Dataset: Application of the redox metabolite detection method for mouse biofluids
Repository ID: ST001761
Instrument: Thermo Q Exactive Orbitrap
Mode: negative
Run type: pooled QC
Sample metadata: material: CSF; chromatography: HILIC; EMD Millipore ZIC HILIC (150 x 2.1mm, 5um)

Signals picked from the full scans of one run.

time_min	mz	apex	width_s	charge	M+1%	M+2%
3.27	213.150	1.7e4	8	-	-	-
3.27	267.143	1.6e4	8	-	-	-
3.30	167.994	7.4e4	18	-	-	-
3.30	221.182	3.3e4	6	-	-	-
3.30	115.004	3.0e4	15	-	-	-
3.30	123.902	2.5e4	8	-	-	-
3.30	207.139	2.3e4	27	-	-	-
3.30	197.155	1.9e4	23	-	-	-
3.30	116.035	1.8e4	15	-	-	-
3.32	449.922	3.8e4	10	-	-	-
3.32	188.028	3.0e4	12	-	-	-
3.32	223.076	1.8e4	14	-	-	-
3.32	275.169	1.6e4	6	-	-	-
3.35	920.832	2.6e4	6	-	-	-
3.35	450.915	2.6e4	12	-	-	-
3.35	181.992	2.3e4	21	-	-	-
3.35	233.191	2.2e4	9	-	-	-
3.35	464.893	2.2e4	9	-	-	-
3.35	102.064	2.1e4	6	-	-	-
3.37	554.884	4.0e4	9	-	-	-
3.37	268.046	2.7e4	9	-	-	-
3.37	153.988	2.5e4	6	-	-	-
3.37	253.145	1.6e4	11	-	-	-
3.40	382.948	1.5e5	16	1	15	14
3.40	147.030	1.4e5	72	-	-	-
3.40	114.968	1.0e5	15	-	-	-
3.40	488.912	7.9e4	14	-	-	-
3.40	194.011	6.0e4	62	-	-	-
3.40	212.965	5.1e4	12	-	-	-
3.40	404.930	4.6e4	15	-	-	-
3.40	375.940	3.4e4	15	-	-	-
3.40	132.929	3.1e4	11	-	-	-
3.40	191.020	2.8e4	20	-	-	-
3.40	100.040	2.8e4	6	-	-	-
3.40	166.023	2.6e4	11	-	-	-
3.40	106.736	2.5e4	12	-	-	-
3.40	238.128	2.4e4	7	-	-	-
3.40	339.327	2.2e4	6	-	-	-
3.40	166.044	1.9e4	6	-	-	-
3.40	322.980	1.7e4	9	-	-	-
3.42	291.957	1.2e5	15	-	-	-
3.42	426.907	1.0e5	15	-	-	-
3.42	430.928	9.9e4	11	-	-	-
3.42	169.087	5.6e4	18	-	-	-
3.42	139.076	5.3e4	15	-	-	-
3.42	187.960	5.0e4	11	-	-	-
3.42	139.963	5.0e4	12	-	-	-
3.42	155.963	3.9e4	11	-	-	-
3.42	153.007	3.1e4	14	-	-	-
3.42	120.009	3.1e4	15	-	-	-
3.42	109.987	2.9e4	12	-	-	-
3.42	96.009	2.9e4	6	-	-	-
3.42	200.956	2.7e4	12	-	-	-
3.42	335.947	2.5e4	8	-	-	-
3.42	125.061	2.4e4	8	-	-	-
3.42	144.959	2.3e4	11	-	-	-
3.42	252.073	1.9e4	11	-	-	-
3.42	397.227	1.6e4	11	-	-	-
3.42	236.174	1.5e4	6	-	-	-
3.44	426.914	5.9e4	12	-	-	-
3.45	128.964	9.9e4	18	-	-	-
3.45	185.960	8.1e4	16	-	-	-
3.45	92.014	7.1e4	11	-	-	-
3.45	261.958	6.6e4	15	-	-	-
3.45	112.987	6.4e4	9	-	-	-
3.45	153.988	5.9e4	6	-	-	-
3.45	141.955	5.5e4	9	-	-	-
3.45	113.960	5.1e4	12	-	-	-
3.45	426.976	4.3e4	8	-	-	-
3.45	522.911	3.7e4	4	-	-	-
3.45	187.098	3.2e4	15	-	-	-
3.45	249.171	2.8e4	4	-	-	-
3.45	127.040	2.6e4	20	-	-	-
3.45	151.999	2.2e4	15	-	-	-
3.45	396.999	2.1e4	28	-	-	-
3.45	293.952	2.1e4	12	-	-	-
3.45	236.105	1.5e4	14	-	-	-
3.47	294.960	1.1e5	15	-	-	-
3.47	138.968	7.2e4	16	-	-	-
3.47	108.975	4.8e4	15	-	-	-
3.47	109.983	4.6e4	11	-	-	-
3.47	137.967	4.6e4	20	-	-	-
3.47	108.995	4.2e4	12	-	-	-
3.47	113.024	3.9e4	23	-	-	-
3.47	95.014	3.9e4	14	-	-	-
3.47	311.295	3.2e4	7	-	-	-
3.47	269.212	3.1e4	3	-	-	-
3.47	337.206	2.5e4	8	-	-	-
3.47	105.936	2.5e4	6	-	-	-
3.47	157.051	2.4e4	23	-	-	-
3.47	277.217	2.2e4	9	-	-	-
3.47	294.134	2.1e4	7	-	-	-
3.50	155.992	1.5e5	6	-	-	-
3.50	170.958	8.6e4	15	-	-	-
3.50	152.982	6.2e4	7	-	-	-
3.50	127.971	5.4e4	17	-	-	-
3.50	353.201	4.7e4	4	-	-	-
3.50	432.921	4.1e4	6	-	-	-
3.50	481.972	2.9e4	4	-	-	-
3.50	277.144	2.8e4	4	-	-	-
